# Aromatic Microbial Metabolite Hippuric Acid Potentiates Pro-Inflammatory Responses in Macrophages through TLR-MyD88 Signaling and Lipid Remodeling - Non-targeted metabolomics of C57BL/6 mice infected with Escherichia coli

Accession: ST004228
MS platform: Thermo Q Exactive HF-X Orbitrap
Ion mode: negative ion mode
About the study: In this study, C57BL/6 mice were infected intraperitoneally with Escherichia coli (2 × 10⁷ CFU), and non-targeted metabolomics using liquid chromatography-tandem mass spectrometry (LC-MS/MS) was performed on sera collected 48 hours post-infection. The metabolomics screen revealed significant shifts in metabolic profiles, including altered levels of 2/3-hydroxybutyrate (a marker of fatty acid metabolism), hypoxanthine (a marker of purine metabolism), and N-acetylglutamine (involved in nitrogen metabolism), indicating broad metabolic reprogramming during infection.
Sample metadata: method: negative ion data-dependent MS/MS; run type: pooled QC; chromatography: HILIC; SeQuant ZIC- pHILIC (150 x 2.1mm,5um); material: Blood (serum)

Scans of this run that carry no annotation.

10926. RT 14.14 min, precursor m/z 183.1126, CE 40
mz 90.9236 abund 23
mz 138.0934 abund 999
mz 165.0890 abund 41
mz 183.1135 abund 90

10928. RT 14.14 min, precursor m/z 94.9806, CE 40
mz 55.1212 abund 43
mz 62.8690 abund 42
mz 63.0406 abund 43
mz 66.0350 abund 44
mz 77.9696 abund 999

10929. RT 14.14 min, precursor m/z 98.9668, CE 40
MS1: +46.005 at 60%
mz 57.0341 abund 999
mz 59.9292 abund 473

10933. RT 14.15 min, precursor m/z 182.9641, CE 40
mz 123.0088 abund 26
mz 138.0934 abund 999
mz 153.0066 abund 28
mz 165.0890 abund 31

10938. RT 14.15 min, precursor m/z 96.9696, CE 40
mz 75.9686 abund 29
mz 76.9702 abund 27
mz 78.9591 abund 999
mz 78.9668 abund 403
mz 96.9696 abund 118

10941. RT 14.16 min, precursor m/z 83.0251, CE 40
mz 51.6642 abund 999
mz 54.8902 abund 882
mz 54.9225 abund 827

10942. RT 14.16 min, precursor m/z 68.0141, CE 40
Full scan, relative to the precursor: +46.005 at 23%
mz 50.3304 abund 626
mz 50.5631 abund 685
mz 51.0226 abund 616
mz 52.4585 abund 617
mz 52.6648 abund 718
mz 54.5485 abund 799
mz 54.7856 abund 604
mz 55.3143 abund 746
mz 55.6098 abund 612
mz 57.0275 abund 698
mz 57.6233 abund 620
mz 58.0784 abund 622
mz 60.1275 abund 629
mz 60.7521 abund 658
mz 61.4737 abund 694
mz 62.0975 abund 616
mz 68.0141 abund 999

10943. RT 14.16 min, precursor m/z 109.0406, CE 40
mz 55.2960 abund 660
mz 63.8453 abund 555
mz 83.9652 abund 639
mz 90.9234 abund 999
mz 101.4378 abund 670

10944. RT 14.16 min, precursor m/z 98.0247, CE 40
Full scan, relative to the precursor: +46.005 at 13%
mz 98.0247 abund 999

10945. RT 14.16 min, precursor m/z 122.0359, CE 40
mz 52.0107 abund 517
mz 70.4566 abund 488
mz 85.5501 abund 563
mz 94.0299 abund 999

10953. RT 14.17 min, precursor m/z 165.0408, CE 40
mz 74.9907 abund 77
mz 91.0220 abund 29
mz 93.0013 abund 30
mz 121.0295 abund 180
mz 149.0095 abund 999
mz 165.0411 abund 148

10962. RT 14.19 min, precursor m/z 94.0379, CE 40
mz 66.0350 abund 45
mz 75.9902 abund 23
mz 76.9699 abund 93
mz 94.0379 abund 999

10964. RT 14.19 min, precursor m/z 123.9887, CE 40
mz 62.9210 abund 617
mz 94.0297 abund 999
mz 116.8716 abund 720

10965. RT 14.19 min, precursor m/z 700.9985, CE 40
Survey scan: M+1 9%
mz 67.0583 abund 80
mz 78.9588 abund 114
mz 121.8684 abund 106
mz 130.0625 abund 85
mz 156.9454 abund 594
mz 174.9569 abund 999
mz 234.9259 abund 88
mz 326.2797 abund 93
mz 350.9215 abund 505

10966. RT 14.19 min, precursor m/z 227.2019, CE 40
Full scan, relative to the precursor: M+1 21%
mz 50.9248 abund 30
mz 62.0753 abund 39
mz 66.8816 abund 32
mz 67.0273 abund 42
mz 78.9590 abund 379
mz 84.9754 abund 39
mz 93.0347 abund 51
mz 109.9419 abund 96
mz 110.9499 abund 46
mz 115.9292 abund 81
mz 121.0295 abund 48
mz 163.9764 abund 76
mz 171.9628 abund 39
mz 191.9846 abund 37
mz 194.9585 abund 45
mz 196.8949 abund 185
mz 227.2019 abund 999

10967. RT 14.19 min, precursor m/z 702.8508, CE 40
mz 72.9628 abund 131
mz 78.9586 abund 177
mz 118.8525 abund 139
mz 156.9465 abund 629
mz 174.9569 abund 999
mz 219.8107 abund 152
mz 292.1730 abund 134
mz 346.7487 abund 157
mz 350.9213 abund 573

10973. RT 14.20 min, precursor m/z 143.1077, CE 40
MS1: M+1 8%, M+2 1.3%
mz 73.4050 abund 999

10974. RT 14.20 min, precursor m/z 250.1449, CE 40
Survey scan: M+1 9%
mz 78.9589 abund 165
mz 108.0213 abund 22
mz 127.0298 abund 21
mz 144.0920 abund 20
mz 178.0515 abund 104
mz 193.9873 abund 18
mz 216.8505 abund 61
mz 217.8482 abund 21
mz 218.1192 abund 37
mz 231.8749 abund 141
mz 232.8721 abund 45
mz 234.1138 abund 33
mz 244.8558 abund 28
mz 250.1451 abund 999

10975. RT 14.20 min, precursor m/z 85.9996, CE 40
mz 56.1350 abund 92
mz 64.7197 abund 84
mz 73.2965 abund 95
mz 85.9996 abund 999

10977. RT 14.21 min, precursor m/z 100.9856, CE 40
mz 63.5882 abund 999

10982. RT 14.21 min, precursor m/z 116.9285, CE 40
mz 55.6098 abund 83
mz 60.2276 abund 69
mz 67.5674 abund 68
mz 67.6404 abund 65
mz 100.9259 abund 999

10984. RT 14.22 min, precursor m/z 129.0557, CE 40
mz 56.5545 abund 999
mz 61.5116 abund 816
mz 77.4466 abund 911
mz 114.9054 abund 959

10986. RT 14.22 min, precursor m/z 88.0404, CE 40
mz 61.0322 abund 224
mz 78.9590 abund 450
mz 80.9632 abund 337
mz 88.0405 abund 999

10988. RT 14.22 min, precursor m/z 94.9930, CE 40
mz 76.9700 abund 999
mz 78.9591 abund 105
mz 94.9903 abund 52

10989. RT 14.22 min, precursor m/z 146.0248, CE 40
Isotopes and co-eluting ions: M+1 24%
mz 54.0942 abund 194
mz 64.1730 abund 179
mz 91.0996 abund 214
mz 126.8135 abund 191
mz 135.3564 abund 222
mz 146.0248 abund 999

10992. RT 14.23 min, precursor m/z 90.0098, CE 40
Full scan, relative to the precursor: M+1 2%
mz 90.0098 abund 999

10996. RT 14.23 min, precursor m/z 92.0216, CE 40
mz 50.9984 abund 53
mz 52.9591 abund 50
mz 60.9666 abund 84
mz 74.9907 abund 210
mz 75.9902 abund 999
mz 75.9943 abund 144
mz 92.0211 abund 102

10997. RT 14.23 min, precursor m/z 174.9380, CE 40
mz 78.9590 abund 433
mz 156.9461 abund 999

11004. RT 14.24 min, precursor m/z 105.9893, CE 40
mz 59.9964 abund 999
mz 69.8894 abund 111
mz 78.9588 abund 241
mz 105.9895 abund 167

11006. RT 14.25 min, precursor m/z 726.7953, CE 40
mz 76.8843 abund 40
mz 78.9594 abund 60
mz 156.9462 abund 84
mz 230.7446 abund 44
mz 276.8889 abund 87
mz 278.8682 abund 198
mz 304.2607 abund 67
mz 338.8623 abund 80
mz 356.8563 abund 413
mz 374.8673 abund 999
mz 546.1849 abund 40
mz 550.8320 abund 196
mz 644.0214 abund 41
mz 702.0653 abund 37
mz 703.6072 abund 46

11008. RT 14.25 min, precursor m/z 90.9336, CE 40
mz 59.9671 abund 63
mz 74.9907 abund 999
mz 90.9336 abund 81

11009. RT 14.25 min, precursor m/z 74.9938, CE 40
mz 59.9671 abund 999
mz 73.0293 abund 53
mz 74.9940 abund 581

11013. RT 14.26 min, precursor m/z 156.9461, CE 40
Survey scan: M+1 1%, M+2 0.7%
mz 78.9591 abund 999
mz 156.9462 abund 822

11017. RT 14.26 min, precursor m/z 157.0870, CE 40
mz 78.9590 abund 999

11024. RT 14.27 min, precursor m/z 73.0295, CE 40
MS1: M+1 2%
mz 51.0096 abund 9
mz 73.0295 abund 999

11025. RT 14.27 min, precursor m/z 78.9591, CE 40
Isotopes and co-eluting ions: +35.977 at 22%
mz 78.9190 abund 22
mz 78.9590 abund 999

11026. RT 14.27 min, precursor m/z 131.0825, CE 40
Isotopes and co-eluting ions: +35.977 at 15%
mz 54.2029 abund 307
mz 84.2484 abund 242
mz 88.8668 abund 273
mz 95.4827 abund 258
mz 98.7751 abund 263
mz 131.0824 abund 999

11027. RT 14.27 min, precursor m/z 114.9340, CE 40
mz 71.0503 abund 142
mz 86.0119 abund 85
mz 97.9312 abund 352
mz 114.9339 abund 999

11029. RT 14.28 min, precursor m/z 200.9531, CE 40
mz 78.9590 abund 149
mz 156.9462 abund 999
mz 183.9757 abund 53
mz 200.9532 abund 962

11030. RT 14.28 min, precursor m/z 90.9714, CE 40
mz 59.9671 abund 67
mz 74.9907 abund 999
